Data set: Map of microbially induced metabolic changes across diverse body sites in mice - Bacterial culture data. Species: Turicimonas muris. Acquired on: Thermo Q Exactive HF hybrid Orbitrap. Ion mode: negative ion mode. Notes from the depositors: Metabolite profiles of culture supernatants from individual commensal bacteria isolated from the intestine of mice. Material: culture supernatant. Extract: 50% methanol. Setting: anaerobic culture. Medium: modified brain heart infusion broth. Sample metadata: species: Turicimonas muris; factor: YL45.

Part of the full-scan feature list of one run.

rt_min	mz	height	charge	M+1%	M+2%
6.86	508.792	8.3e3	-	-	-
6.86	338.865	8.2e3	-	-	-
6.86	274.021	7.8e3	-	-	-
6.87	112.963	7.5e4	-	-	-
6.87	366.873	6.7e4	-	-	-
6.87	459.226	6.6e4	1	24	-
6.87	254.904	6.5e4	-	-	-
6.87	388.062	5.9e4	-	-	-
6.87	451.215	5.6e4	1	21	-
6.87	286.176	2.9e4	-	-	-
6.87	382.847	2.4e4	-	-	-
6.87	92.920	1.9e4	-	-	-
6.87	492.818	1.7e4	-	-	-
6.87	247.111	1.7e4	-	-	-
6.87	490.821	1.6e4	-	-	-
6.87	440.805	1.3e4	-	-	-
6.87	347.045	1.2e4	-	-	-
6.87	368.870	1.2e4	-	-	-
6.87	392.006	1.1e4	-	-	-
6.87	148.952	9.7e3	-	-	-
6.87	308.841	8.5e3	-	-	-
6.88	157.870	5.9e4	-	-	-
6.88	432.863	5.4e4	-	-	-
6.88	155.009	4.2e4	-	-	-
6.88	111.020	3.6e4	-	-	-
6.88	434.860	3.3e4	-	-	-
6.88	159.868	3.3e4	-	-	-
6.88	380.850	2.7e4	-	-	-
6.88	448.837	2.3e4	-	-	-
6.88	256.901	2.1e4	-	-	-
6.88	456.049	2.0e4	-	-	-
6.88	586.239	1.7e4	-	-	-
6.88	336.167	1.4e4	-	-	-
6.88	516.824	1.4e4	-	-	-
6.88	519.202	1.4e4	-	-	-
6.88	150.055	1.2e4	-	-	-
6.88	112.976	1.1e4	-	-	-
6.88	376.828	9.5e3	-	-	-
6.88	506.795	9.3e3	-	-	-
6.88	410.043	8.7e3	-	-	-
6.88	361.136	7.6e3	-	-	-
6.89	324.888	2.4e4	-	-	-
6.89	450.834	1.4e4	-	-	-
6.89	303.971	1.2e4	-	-	-
6.89	584.811	9.2e3	-	-	-
6.89	586.808	8.3e3	-	-	-
6.89	297.972	8.2e3	-	-	-
6.89	301.970	7.9e3	-	-	-
6.90	322.891	7.9e4	-	-	-
6.90	102.948	6.6e4	-	-	-
6.90	390.879	4.9e4	-	-	-
6.90	316.873	3.9e4	-	-	-
6.90	500.850	2.4e4	-	-	-
6.90	502.847	1.8e4	-	-	-
6.90	112.977	1.5e4	-	-	-
6.90	138.859	1.5e4	-	-	-
6.90	646.853	1.2e4	-	-	-
6.90	568.837	1.2e4	-	-	-
6.90	527.213	1.0e4	-	-	-
6.90	518.821	9.1e3	-	-	-
6.91	159.868	6.6e4	-	-	-
6.91	510.879	5.2e4	-	-	-
6.91	458.866	4.6e4	-	-	-
6.91	384.860	3.0e4	-	-	-
6.91	578.866	2.4e4	-	-	-
6.91	526.853	2.3e4	-	-	-
6.91	512.876	2.1e4	-	-	-
6.91	112.993	1.8e4	-	-	-
6.91	594.840	1.6e4	-	-	-
6.91	392.876	1.6e4	-	-	-
6.91	112.977	1.5e4	-	-	-
6.91	386.857	1.4e4	-	-	-
6.91	318.870	1.3e4	-	-	-
6.91	528.850	1.0e4	-	-	-
6.91	520.834	9.6e3	-	-	-
6.91	327.904	8.4e3	-	-	-
6.91	654.226	8.0e3	-	-	-
6.93	180.066	1.8e4	-	-	-
6.93	112.975	1.8e4	-	-	-
6.93	460.863	1.6e4	-	-	-
6.93	452.847	1.3e4	-	-	-
6.93	152.977	8.6e3	-	-	-
6.94	596.267	5.6e4	1	34	-
6.94	344.003	3.2e4	-	-	-
6.94	182.976	1.7e4	-	-	-
6.94	290.970	1.2e4	-	-	-
6.94	467.080	9.4e3	-	-	-
6.94	219.983	7.8e3	-	-	-
6.95	266.061	5.2e4	-	-	-
6.95	334.048	3.8e4	-	-	-
6.95	411.990	2.7e4	-	-	-
6.95	402.035	2.6e4	-	-	-
6.95	470.022	2.0e4	-	-	-
6.95	129.975	1.8e4	-	-	-
6.95	328.113	1.6e4	-	-	-
6.95	538.009	1.4e4	-	-	-
6.95	580.863	1.0e4	-	-	-
6.95	222.982	9.6e3	-	-	-
6.95	216.134	9.1e3	-	-	-
6.95	605.997	8.9e3	-	-	-
6.95	732.242	7.9e3	-	-	-
6.96	269.110	6.7e4	1	11	-
6.96	154.995	5.3e4	-	-	-
6.96	249.807	3.2e4	-	-	-
6.96	361.105	2.3e4	-	-	-
6.96	348.894	2.2e4	-	-	-
6.96	664.255	2.0e4	1	31	-
6.96	547.965	1.4e4	-	-	-
6.96	254.161	1.2e4	-	-	-
6.96	392.894	9.7e3	-	-	-
6.96	110.035	9.5e3	-	-	-
6.96	673.984	7.6e3	-	-	-
6.97	588.895	8.1e4	1	9	-
6.97	536.882	5.8e4	1	11	-
6.97	420.072	4.4e4	-	-	-
6.97	604.869	3.5e4	-	-	-
6.97	488.059	2.9e4	-	-	-
6.97	656.882	2.3e4	-	-	-
6.97	337.098	2.2e4	-	-	-
6.97	410.863	2.1e4	-	-	-
6.97	479.977	1.9e4	-	-	-
6.97	416.881	1.9e4	-	-	-
6.97	484.868	1.6e4	-	-	-
6.97	672.856	1.6e4	-	-	-
6.97	602.052	1.5e4	-	-	-
6.97	552.855	1.1e4	-	-	-
6.97	405.085	1.0e4	-	-	-
6.97	670.039	9.8e3	-	-	-
6.97	295.126	9.0e3	-	-	-
6.97	468.073	8.4e3	-	-	-
6.97	358.957	7.9e3	-	-	-
6.98	331.106	7.7e4	-	-	-
6.98	196.946	5.0e4	-	-	-
6.98	462.876	4.6e4	-	-	-
6.98	192.928	3.6e4	-	-	-
6.98	530.863	2.1e4	-	-	-
6.98	334.176	1.6e4	-	-	-
6.98	280.907	1.2e4	-	-	-
6.98	224.998	1.2e4	-	-	-
6.98	598.850	1.1e4	-	-	-
6.98	259.918	1.0e4	-	-	-
6.98	724.869	9.4e3	-	-	-
6.98	546.837	8.5e3	-	-	-
6.98	355.957	8.4e3	-	-	-
6.99	342.875	1.6e4	-	-	-
6.99	112.995	1.6e4	-	-	-
6.99	129.962	9.2e3	-	-	-
6.99	395.955	9.2e3	-	-	-
6.99	181.965	8.4e3	-	-	-
6.99	278.074	7.9e3	-	-	-
7.00	191.994	7.2e4	-	-	-
7.00	250.963	3.4e4	-	-	-
7.00	534.064	2.4e4	-	-	-
7.00	259.981	1.7e4	-	-	-
7.00	151.996	1.7e4	-	-	-
7.00	327.968	1.7e4	-	-	-
7.00	266.931	1.5e4	-	-	-
7.00	556.046	1.3e4	-	-	-
7.00	192.932	1.2e4	-	-	-
7.00	324.906	1.1e4	-	-	-
7.00	112.665	1.1e4	-	-	-
7.00	113.307	9.9e3	-	-	-
7.00	79.957	9.8e3	-	-	-
7.00	454.925	8.3e3	-	-	-
7.00	95.976	8.2e3	-	-	-
7.00	620.843	7.8e3	-	-	-
7.01	292.985	1.2e4	-	-	-
7.01	287.970	1.2e4	-	-	-
7.01	478.850	1.0e4	-	-	-
7.03	355.030	4.4e4	1	18	-
7.03	558.991	1.5e4	-	-	-
7.03	465.001	1.1e4	-	-	-
7.03	532.988	8.8e3	-	-	-
7.04	475.030	8.0e4	1	20	-
7.04	287.042	6.3e4	1	16	7
7.04	543.017	4.2e4	1	15	-
7.04	329.027	4.1e4	1	9	26
7.04	261.040	3.1e4	-	-	-
7.04	349.011	2.8e4	-	-	-
7.04	210.087	2.6e4	-	-	-
7.04	293.050	2.3e4	-	-	-
7.04	491.004	2.3e4	-	-	-
7.04	416.998	1.9e4	-	-	-
7.04	611.004	1.7e4	-	-	-
7.04	429.152	1.5e4	-	-	-
7.04	397.014	1.5e4	-	-	-
7.04	225.063	1.5e4	-	-	-
7.04	497.139	1.4e4	-	-	-
7.04	484.985	1.3e4	-	-	-
7.04	367.905	1.1e4	-	-	-
7.04	263.037	8.1e3	-	-	-
7.05	423.017	3.8e4	1	15	-
7.05	344.217	2.2e4	1	24	-
7.05	191.928	2.1e4	-	-	-
7.05	400.086	1.8e4	-	-	-
7.05	488.187	1.7e4	-	-	-
7.05	256.919	1.4e4	-	-	-
7.05	194.891	1.3e4	-	-	-
7.05	556.174	1.1e4	-	-	-
7.05	409.309	1.1e4	1	35	-
